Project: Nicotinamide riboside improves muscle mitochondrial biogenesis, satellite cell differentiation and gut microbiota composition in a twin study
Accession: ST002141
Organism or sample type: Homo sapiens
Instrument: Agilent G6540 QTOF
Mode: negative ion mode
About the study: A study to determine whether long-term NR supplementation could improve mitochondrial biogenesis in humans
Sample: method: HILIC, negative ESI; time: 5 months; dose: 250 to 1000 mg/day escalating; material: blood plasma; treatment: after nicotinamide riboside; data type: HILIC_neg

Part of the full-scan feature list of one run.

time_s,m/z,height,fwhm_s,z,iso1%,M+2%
470,410.991,8.5e2,6,-,-,-
470,738.994,8.5e2,7,-,-,-
471,450.996,8.3e2,7,-,-,-
472,514.999,9.6e2,18,-,-,-
472,490.995,9.9e2,38,-,-,-
472,637.001,8.8e2,29,-,-,-
473,194.989,1.1e3,20,-,-,-
473,218.989,1.1e3,9,-,-,-
473,350.993,9.7e2,37,-,-,-
473,360.997,9.2e2,12,-,-,-
474,590.994,1.0e3,8,-,-,-
474,314.989,9.1e2,15,-,-,-
474,436.988,8.9e2,7,-,-,-
474,482.995,8.3e2,19,-,-,-
475,346.813,8.3e2,2,-,-,-
475,336.859,1.3e3,4,-,-,-
475,438.999,8.5e2,8,-,-,-
476,593.004,8.8e2,7,-,-,-
476,462.993,8.6e2,10,-,-,-
477,342.987,8.3e2,6,-,-,-
477,484.995,8.3e2,40,-,-,-
478,576.999,9.0e2,11,-,-,-
478,256.985,8.8e2,10,-,-,-
478,344.995,1.0e3,4,-,-,-
478,368.991,9.0e2,18,-,-,-
478,252.994,8.5e2,6,-,-,-
478,456.992,8.3e2,13,-,-,-
479,476.986,9.0e2,9,-,-,-
479,336.994,8.6e2,9,-,-,-
480,324.991,1.1e3,17,-,-,-
480,416.998,1.1e3,9,-,-,-
480,441.001,8.9e2,4,-,-,-
480,438.991,8.3e2,10,-,-,-
480,400.996,9.8e2,9,-,-,-
480,452.996,9.3e2,24,-,-,-
480,306.997,8.9e2,72,-,-,-
481,472.998,9.3e2,20,-,-,-
481,571.001,8.4e2,13,-,-,-
481,408.991,9.2e2,23,-,-,-
481,749.011,9.0e2,5,-,-,-
481,631.005,8.3e2,6,-,-,-
482,300.994,1.0e3,18,-,-,-
482,501.000,9.3e2,4,-,-,-
483,388.992,9.7e2,7,-,-,-
483,454.996,8.8e2,12,-,-,-
483,405.000,8.4e2,4,-,-,-
484,314.992,9.3e2,4,-,-,-
484,578.995,8.9e2,7,-,-,-
484,470.996,8.8e2,12,-,-,-
484,342.990,8.3e2,7,-,-,-
485,132.868,1.3e3,4,-,-,-
485,366.992,8.4e2,10,-,-,-
486,344.988,8.7e2,21,-,-,-
486,262.993,8.5e2,22,-,-,-
488,314.988,8.5e2,4,-,-,-
488,372.902,8.3e2,6,-,-,-
489,400.997,8.4e2,4,-,-,-
490,338.995,1.1e3,8,-,-,-
490,162.839,1.0e3,7,-,-,-
491,294.986,8.4e2,12,-,-,-
491,426.986,8.6e2,8,-,-,-
491,454.996,8.3e2,19,-,-,-
492,406.995,8.9e2,9,-,-,-
493,408.991,8.3e2,8,-,-,-
494,134.865,1.1e3,3,-,-,-
494,356.996,8.8e2,4,-,-,-
496,118.993,8.7e2,10,-,-,-
497,390.998,9.9e2,14,-,-,-
497,546.996,8.4e2,19,-,-,-
497,332.997,8.3e2,6,-,-,-
498,318.985,1.0e3,7,-,-,-
498,252.991,9.2e2,6,-,-,-
498,268.988,9.1e2,2,-,-,-
498,450.990,9.1e2,4,-,-,-
498,92.007,8.5e2,10,-,-,-
499,400.992,9.3e2,10,-,-,-
499,456.995,9.1e2,15,-,-,-
500,326.990,1.1e3,6,-,-,-
500,338.991,9.8e2,6,-,-,-
502,470.996,1.0e3,20,-,-,-
502,376.984,1.1e3,4,-,-,-
502,264.990,1.0e3,6,-,-,-
503,314.991,9.8e2,11,-,-,-
503,226.995,9.0e2,28,-,-,-
503,324.992,8.6e2,29,-,-,-
503,344.989,8.7e2,21,-,-,-
503,554.999,8.5e2,10,-,-,-
504,356.993,1.1e3,15,-,-,-
504,488.998,1.0e3,16,-,-,-
504,504.998,8.4e2,37,-,-,-
505,356.999,1.0e3,10,-,-,-
505,434.999,9.1e2,6,-,-,-
505,92.007,8.8e2,4,-,-,-
505,550.996,8.8e2,2,-,-,-
507,351.002,9.3e2,3,-,-,-
507,438.999,8.8e2,6,-,-,-
507,478.996,8.7e2,23,-,-,-
507,386.990,8.7e2,4,-,-,-
508,423.003,8.9e2,22,-,-,-
508,420.993,8.8e2,8,-,-,-
508,440.994,9.7e2,20,-,-,-
508,482.994,8.9e2,6,-,-,-
509,613.001,1.0e3,9,-,-,-
510,388.994,9.2e2,57,-,-,-
510,418.996,9.1e2,34,-,-,-
510,532.993,9.9e2,13,-,-,-
511,518.997,8.7e2,8,-,-,-
511,318.985,8.5e2,4,-,-,-
511,549.000,8.4e2,24,-,-,-
511,434.988,9.6e2,6,-,-,-
511,368.985,9.5e2,8,-,-,-
513,358.995,1.2e3,20,-,-,-
513,391.001,1.1e3,9,-,-,-
514,350.989,8.8e2,9,-,-,-
514,339.002,8.3e2,4,-,-,-
516,268.986,1.1e3,26,-,-,-
516,318.990,8.3e2,4,-,-,-
516,534.995,9.1e2,20,-,-,-
516,488.990,8.8e2,21,-,-,-
516,552.996,8.3e2,39,-,-,-
517,356.996,1.1e3,6,-,-,-
517,600.999,8.3e2,3,-,-,-
518,526.998,9.4e2,10,-,-,-
518,228.992,8.7e2,12,-,-,-
518,426.987,8.5e2,9,-,-,-
518,318.984,9.1e2,7,-,-,-
519,368.996,1.0e3,8,-,-,-
519,324.989,9.8e2,12,-,-,-
519,499.001,9.2e2,9,-,-,-
519,456.995,8.7e2,28,-,-,-
519,530.991,8.4e2,8,-,-,-
520,392.992,1.1e3,11,-,-,-
520,810.999,1.1e3,5,-,-,-
521,408.994,1.1e3,51,-,-,-
521,522.998,9.6e2,43,-,-,-
521,513.000,9.3e2,10,-,-,-
521,389.002,8.4e2,10,-,-,-
521,719.008,8.4e2,4,-,-,-
521,376.988,1.0e3,26,-,-,-
521,336.990,1.0e3,3,-,-,-
521,599.004,8.7e2,6,-,-,-
521,470.995,8.5e2,17,-,-,-
521,472.997,8.3e2,34,-,-,-
522,430.991,9.3e2,13,-,-,-
522,338.994,9.0e2,13,-,-,-
522,566.990,8.3e2,4,-,-,-
522,458.991,1.2e3,24,-,-,-
523,274.995,9.3e2,24,-,-,-
524,540.995,9.5e2,9,-,-,-
525,302.988,1.0e3,11,-,-,-
525,294.986,9.8e2,18,-,-,-
525,582.998,8.5e2,30,-,-,-
526,356.997,1.2e3,4,-,-,-
526,502.997,8.7e2,21,-,-,-
527,532.997,9.3e2,15,-,-,-
527,516.997,8.4e2,51,-,-,-
529,593.006,1.1e3,7,-,-,-
530,528.999,8.4e2,19,-,-,-
530,416.990,8.3e2,6,-,-,-
530,374.994,9.2e2,7,-,-,-
531,326.990,1.1e3,20,-,-,-
531,294.989,1.0e3,3,-,-,-
532,356.992,9.0e2,20,-,-,-
532,482.995,8.7e2,16,-,-,-
532,368.989,8.8e2,8,-,-,-
532,540.990,8.4e2,4,-,-,-
533,535.002,1.0e3,8,-,-,-
533,510.997,8.3e2,9,-,-,-
534,461.000,9.4e2,2,-,-,-
534,296.999,9.0e2,5,-,-,-
535,424.987,9.1e2,6,-,-,-
535,294.986,1.2e3,9,-,-,-
535,570.991,8.3e2,9,-,-,-
536,522.996,8.9e2,19,-,-,-
536,1033.989,1.2e3,17,-,-,-
536,422.992,9.9e2,12,-,-,-
536,602.991,8.3e2,13,-,-,-
536,396.997,8.3e2,9,-,-,-
537,487.003,9.6e2,6,-,-,-
537,501.003,8.5e2,10,-,-,-
537,406.992,8.3e2,12,-,-,-
538,339.000,8.7e2,13,-,-,-
540,547.000,9.4e2,7,-,-,-
540,376.990,9.3e2,11,-,-,-
540,600.994,8.6e2,29,-,-,-
540,318.988,1.0e3,3,-,-,-
541,316.996,8.8e2,6,-,-,-
541,332.997,8.7e2,3,-,-,-
541,540.996,8.7e2,15,-,-,-
541,438.997,8.5e2,21,-,-,-
542,424.988,1.0e3,5,-,-,-
542,468.990,9.6e2,9,-,-,-
543,472.992,8.8e2,7,-,-,-
543,645.002,8.7e2,20,-,-,-
543,370.992,8.6e2,24,-,-,-
544,436.999,1.0e3,9,-,-,-
544,432.997,9.0e2,28,-,-,-
544,324.994,8.7e2,29,-,-,-
544,368.987,8.5e2,4,-,-,-
544,226.992,9.9e2,12,-,-,-
